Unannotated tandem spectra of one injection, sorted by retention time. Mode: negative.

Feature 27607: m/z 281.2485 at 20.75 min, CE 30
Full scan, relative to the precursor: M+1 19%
strong (>30%): 281.249
weak (<5%): 121.030

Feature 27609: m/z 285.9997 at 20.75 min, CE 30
strong (>30%): 59.014
medium (5-30%): 54.967 73.081 225.979

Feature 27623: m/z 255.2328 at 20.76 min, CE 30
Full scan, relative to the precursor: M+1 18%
strong (>30%): 255.233
weak (<5%): 173.046

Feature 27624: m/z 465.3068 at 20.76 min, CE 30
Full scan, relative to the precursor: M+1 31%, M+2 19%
strong (>30%): 59.014 405.283
medium (5-30%): 59.349 63.334 64.309 69.180 90.827 110.389 167.754 185.691

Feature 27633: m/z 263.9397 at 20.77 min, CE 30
strong (>30%): 51.480 56.397 66.180 68.340 121.030 129.736

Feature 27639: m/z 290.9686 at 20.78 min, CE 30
strong (>30%): 59.014 61.988
medium (5-30%): 58.913 83.018 127.001

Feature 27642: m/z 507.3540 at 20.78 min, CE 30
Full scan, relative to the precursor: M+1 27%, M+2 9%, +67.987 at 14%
strong (>30%): 59.014
medium (5-30%): 91.200 95.434

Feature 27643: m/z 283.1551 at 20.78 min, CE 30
strong (>30%): 283.264
weak (<5%): 283.199

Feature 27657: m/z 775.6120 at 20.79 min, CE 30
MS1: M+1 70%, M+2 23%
strong (>30%): 715.592
medium (5-30%): 136.480 208.381 267.635 716.595

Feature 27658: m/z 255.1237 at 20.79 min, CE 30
strong (>30%): 173.044

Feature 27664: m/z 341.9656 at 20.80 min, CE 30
strong (>30%): 58.277 112.986
medium (5-30%): 61.988 85.723

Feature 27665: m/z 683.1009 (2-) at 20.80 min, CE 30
strong (>30%): 222.647 262.886 346.737

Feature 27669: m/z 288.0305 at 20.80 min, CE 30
strong (>30%): 59.014
medium (5-30%): 203.973 227.973
weak (<5%): 228.981

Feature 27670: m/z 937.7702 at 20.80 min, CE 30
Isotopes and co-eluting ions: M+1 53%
strong (>30%): 114.496 126.285 255.234 406.804 700.693

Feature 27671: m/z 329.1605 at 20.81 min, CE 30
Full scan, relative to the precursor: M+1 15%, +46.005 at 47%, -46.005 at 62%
strong (>30%): 57.931 59.014 193.773 253.965 316.936 329.163

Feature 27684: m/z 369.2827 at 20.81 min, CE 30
strong (>30%): 59.014 61.988 100.988 198.079 223.140 273.830

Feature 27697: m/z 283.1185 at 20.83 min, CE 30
strong (>30%): 283.264
weak (<5%): 282.253 283.158 283.198

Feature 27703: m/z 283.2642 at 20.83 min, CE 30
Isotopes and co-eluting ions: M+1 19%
strong (>30%): 283.264
weak (<5%): 283.190 283.198 283.346

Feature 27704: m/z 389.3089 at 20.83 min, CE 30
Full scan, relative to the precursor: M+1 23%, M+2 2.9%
strong (>30%): 59.014

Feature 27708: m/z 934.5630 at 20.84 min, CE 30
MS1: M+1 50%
strong (>30%): 99.057 163.138 196.117 592.015

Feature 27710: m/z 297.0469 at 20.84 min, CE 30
strong (>30%): 54.086 86.081 95.005 114.982 121.029 215.092 297.047

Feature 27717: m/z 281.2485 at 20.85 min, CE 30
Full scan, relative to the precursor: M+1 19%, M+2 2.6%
strong (>30%): 281.249
weak (<5%): 281.141 281.184 281.331

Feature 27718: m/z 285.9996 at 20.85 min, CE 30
strong (>30%): 59.014
medium (5-30%): 61.929 201.978 225.978

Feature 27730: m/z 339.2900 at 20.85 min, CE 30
strong (>30%): 339.287
medium (5-30%): 113.037 121.029 157.870 169.892

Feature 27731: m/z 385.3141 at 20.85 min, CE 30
strong (>30%): 59.014 193.064 196.845 348.261 369.282 385.312

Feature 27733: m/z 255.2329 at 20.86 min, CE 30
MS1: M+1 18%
strong (>30%): 255.233
weak (<5%): 173.046

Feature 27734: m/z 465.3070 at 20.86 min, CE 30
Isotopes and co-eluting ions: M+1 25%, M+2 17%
strong (>30%): 59.014 405.289
medium (5-30%): 328.101 440.079

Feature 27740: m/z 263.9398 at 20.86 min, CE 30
strong (>30%): 50.693 66.030 83.634 140.171 189.884

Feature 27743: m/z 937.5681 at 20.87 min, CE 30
strong (>30%): 251.193 252.841 262.067 306.310 309.080 354.362 747.444

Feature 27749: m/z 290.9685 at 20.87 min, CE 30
strong (>30%): 59.014 61.988
medium (5-30%): 141.113 207.761

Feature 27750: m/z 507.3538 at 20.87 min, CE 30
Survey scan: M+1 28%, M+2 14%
strong (>30%): 59.014 75.060 280.773 402.445
medium (5-30%): 414.007 477.181

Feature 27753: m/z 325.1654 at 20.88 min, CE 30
strong (>30%): 72.947 271.926 325.168

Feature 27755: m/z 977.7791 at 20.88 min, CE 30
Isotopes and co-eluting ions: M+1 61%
strong (>30%): 111.338 135.703 166.667 392.868

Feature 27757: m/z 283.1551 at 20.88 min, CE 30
strong (>30%): 283.264
weak (<5%): 283.159

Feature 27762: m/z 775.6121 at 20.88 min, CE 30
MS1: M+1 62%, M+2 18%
strong (>30%): 715.595
medium (5-30%): 102.060 425.216 716.591

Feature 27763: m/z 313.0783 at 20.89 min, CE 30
strong (>30%): 91.022
medium (5-30%): 59.014 87.892

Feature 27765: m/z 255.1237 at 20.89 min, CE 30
strong (>30%): 173.046

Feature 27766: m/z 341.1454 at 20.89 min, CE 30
strong (>30%): 55.907 112.986 117.926 144.052 230.042

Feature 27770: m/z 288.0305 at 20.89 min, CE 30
strong (>30%): 59.014
medium (5-30%): 203.973 227.973
weak (<5%): 185.963 228.981

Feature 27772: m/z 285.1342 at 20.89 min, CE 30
strong (>30%): 59.014

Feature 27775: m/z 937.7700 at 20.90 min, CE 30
strong (>30%): 104.162 116.725 123.310 238.690 283.453 333.749

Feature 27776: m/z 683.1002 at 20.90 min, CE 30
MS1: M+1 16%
strong (>30%): 103.209 146.749 217.022 346.930 504.778

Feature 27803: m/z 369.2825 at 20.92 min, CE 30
strong (>30%): 59.014 369.284
medium (5-30%): 112.133 267.883

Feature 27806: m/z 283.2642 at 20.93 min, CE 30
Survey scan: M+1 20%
strong (>30%): 283.264
weak (<5%): 283.198 283.347

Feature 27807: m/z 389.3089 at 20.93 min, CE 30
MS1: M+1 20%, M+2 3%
strong (>30%): 59.014

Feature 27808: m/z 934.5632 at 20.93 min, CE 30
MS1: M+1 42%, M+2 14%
strong (>30%): 113.405 138.271 257.222

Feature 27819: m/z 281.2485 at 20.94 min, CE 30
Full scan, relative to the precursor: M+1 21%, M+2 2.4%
strong (>30%): 281.249
weak (<5%): 281.141 281.170 281.183 281.330

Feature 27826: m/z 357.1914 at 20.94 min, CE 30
strong (>30%): 59.014 68.791 220.360 357.188

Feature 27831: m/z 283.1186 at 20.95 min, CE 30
strong (>30%): 201.024

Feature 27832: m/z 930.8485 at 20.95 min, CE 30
strong (>30%): 281.247
medium (5-30%): 263.322 295.266 613.924 810.357 865.474

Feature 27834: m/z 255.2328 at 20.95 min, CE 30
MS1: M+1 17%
strong (>30%): 255.233
weak (<5%): 173.046

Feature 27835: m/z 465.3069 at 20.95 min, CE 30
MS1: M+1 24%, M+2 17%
strong (>30%): 59.014 405.286
medium (5-30%): 324.001 324.054

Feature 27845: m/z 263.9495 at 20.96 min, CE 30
strong (>30%): 54.197 59.648 59.727 82.956 83.759 209.804 231.266

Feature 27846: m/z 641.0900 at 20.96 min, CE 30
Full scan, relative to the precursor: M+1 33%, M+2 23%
strong (>30%): 67.766 68.808 71.277 72.426 94.997 114.344 117.197 170.359 173.024 212.571 254.076 316.650

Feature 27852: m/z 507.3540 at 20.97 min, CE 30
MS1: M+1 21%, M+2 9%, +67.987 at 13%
strong (>30%): 59.014
medium (5-30%): 54.664 71.019 135.834 264.426 265.531

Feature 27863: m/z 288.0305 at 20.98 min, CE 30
strong (>30%): 59.014
medium (5-30%): 203.973 227.973
weak (<5%): 185.963 228.980

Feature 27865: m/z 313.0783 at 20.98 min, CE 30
strong (>30%): 91.022
medium (5-30%): 59.014 203.110

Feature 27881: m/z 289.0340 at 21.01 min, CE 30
strong (>30%): 59.014
medium (5-30%): 60.017 204.974 228.974
weak (<5%): 186.964 229.981

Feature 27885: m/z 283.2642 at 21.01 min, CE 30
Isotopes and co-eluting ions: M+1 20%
strong (>30%): 283.264
weak (<5%): 283.198 283.329 283.347

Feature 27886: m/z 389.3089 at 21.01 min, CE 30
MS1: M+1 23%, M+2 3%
strong (>30%): 59.014

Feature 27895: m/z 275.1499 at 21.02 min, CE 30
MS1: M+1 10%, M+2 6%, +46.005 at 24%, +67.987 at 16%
strong (>30%): 59.014 87.009 89.982 116.866 178.206 257.866

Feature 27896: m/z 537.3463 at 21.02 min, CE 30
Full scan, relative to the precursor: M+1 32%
strong (>30%): 59.014 148.133 477.329 504.469

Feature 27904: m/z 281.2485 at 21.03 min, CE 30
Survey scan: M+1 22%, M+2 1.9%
strong (>30%): 281.249
weak (<5%): 281.183 281.330

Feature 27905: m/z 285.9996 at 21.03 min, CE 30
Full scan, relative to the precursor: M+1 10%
strong (>30%): 59.014
medium (5-30%): 225.979

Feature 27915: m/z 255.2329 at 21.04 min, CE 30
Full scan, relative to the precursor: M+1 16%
strong (>30%): 255.233
weak (<5%): 173.045

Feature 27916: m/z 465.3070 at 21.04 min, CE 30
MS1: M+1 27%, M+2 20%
strong (>30%): 59.014 405.282
medium (5-30%): 52.605 53.762 75.797 79.488 89.451 97.243 188.433

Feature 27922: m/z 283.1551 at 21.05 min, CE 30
strong (>30%): 283.264

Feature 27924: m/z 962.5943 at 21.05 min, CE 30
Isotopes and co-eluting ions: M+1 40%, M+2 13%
strong (>30%): 185.906 255.232 269.249 849.435

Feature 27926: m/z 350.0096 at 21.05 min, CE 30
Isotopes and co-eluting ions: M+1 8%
strong (>30%): 121.029
medium (5-30%): 57.050 59.014 208.764

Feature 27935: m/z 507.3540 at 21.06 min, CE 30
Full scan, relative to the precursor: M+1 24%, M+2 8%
strong (>30%): 59.014 447.333
medium (5-30%): 59.065 259.288 478.200

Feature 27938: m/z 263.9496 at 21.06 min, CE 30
strong (>30%): 51.972 52.021 64.865 97.302 155.329 195.598 215.503

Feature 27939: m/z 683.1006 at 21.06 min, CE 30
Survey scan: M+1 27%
strong (>30%): 84.942 97.267 304.134 551.272

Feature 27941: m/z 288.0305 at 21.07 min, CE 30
strong (>30%): 59.014
medium (5-30%): 203.973 227.973
weak (<5%): 185.962 228.981

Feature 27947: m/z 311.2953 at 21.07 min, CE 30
strong (>30%): 78.055 98.024 223.207 250.982 267.195 311.297

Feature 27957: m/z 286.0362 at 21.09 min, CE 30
strong (>30%): 59.014
medium (5-30%): 51.048 80.067 191.079 201.979 225.980

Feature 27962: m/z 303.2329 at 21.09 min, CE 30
strong (>30%): 52.710 55.166 59.014 82.545 86.264 87.009 155.380 275.488 303.235

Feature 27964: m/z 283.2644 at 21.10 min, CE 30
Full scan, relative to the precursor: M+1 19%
strong (>30%): 283.264
weak (<5%): 283.198 283.330 283.347

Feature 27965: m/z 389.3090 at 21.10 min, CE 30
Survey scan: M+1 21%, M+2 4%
strong (>30%): 59.014

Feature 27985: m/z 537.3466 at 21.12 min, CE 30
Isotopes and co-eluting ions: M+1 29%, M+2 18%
strong (>30%): 59.014 79.012 176.126 393.806 465.775

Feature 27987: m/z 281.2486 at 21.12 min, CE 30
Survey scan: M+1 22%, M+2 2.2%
strong (>30%): 281.249
weak (<5%): 281.141 281.169 281.184 281.330

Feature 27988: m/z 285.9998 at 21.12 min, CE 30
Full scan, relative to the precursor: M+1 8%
strong (>30%): 59.014
medium (5-30%): 50.898 84.013 128.827 140.133 201.980 225.981 226.777

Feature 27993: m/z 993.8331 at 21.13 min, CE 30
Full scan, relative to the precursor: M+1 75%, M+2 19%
strong (>30%): 159.038 336.386 642.471 670.042

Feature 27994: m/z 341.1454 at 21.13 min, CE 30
strong (>30%): 88.880 112.986 239.043 239.285 281.089
medium (5-30%): 225.182

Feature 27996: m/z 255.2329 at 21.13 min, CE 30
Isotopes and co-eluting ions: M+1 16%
strong (>30%): 255.233
weak (<5%): 255.161 255.200 255.287 255.303

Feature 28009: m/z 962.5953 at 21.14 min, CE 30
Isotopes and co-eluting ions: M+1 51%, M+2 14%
strong (>30%): 100.984 155.965 477.681 768.028 814.677 867.523

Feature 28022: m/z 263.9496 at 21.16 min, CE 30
strong (>30%): 50.509 55.362 126.390 140.580 162.774

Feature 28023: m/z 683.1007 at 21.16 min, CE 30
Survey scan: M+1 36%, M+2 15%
strong (>30%): 112.009 124.354 413.201 482.464

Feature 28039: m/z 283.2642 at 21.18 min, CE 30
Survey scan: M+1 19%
strong (>30%): 283.264
weak (<5%): 283.199 283.347

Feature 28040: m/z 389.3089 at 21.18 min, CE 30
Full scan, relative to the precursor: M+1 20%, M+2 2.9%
strong (>30%): 59.014

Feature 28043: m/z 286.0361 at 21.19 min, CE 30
strong (>30%): 59.014
medium (5-30%): 171.945 225.979 249.870

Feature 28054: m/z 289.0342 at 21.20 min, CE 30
strong (>30%): 59.014
medium (5-30%): 60.017 186.965 204.975 228.976
weak (<5%): 203.974 229.983

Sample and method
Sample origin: Caenorhabditis elegans
Instrument: Thermo Orbitrap ID-X Tribrid
Preparation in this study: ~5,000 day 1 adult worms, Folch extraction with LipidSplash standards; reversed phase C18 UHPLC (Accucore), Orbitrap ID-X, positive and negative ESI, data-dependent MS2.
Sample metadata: genotype: osm-8(dr170) ptr-23(dr180) double mutant; material: whole worms (day 1 adults); time: day 1 adult; medium: NGM plates with OP50, 51 mM NaCl; method: negative mode lipidomics, C18
Data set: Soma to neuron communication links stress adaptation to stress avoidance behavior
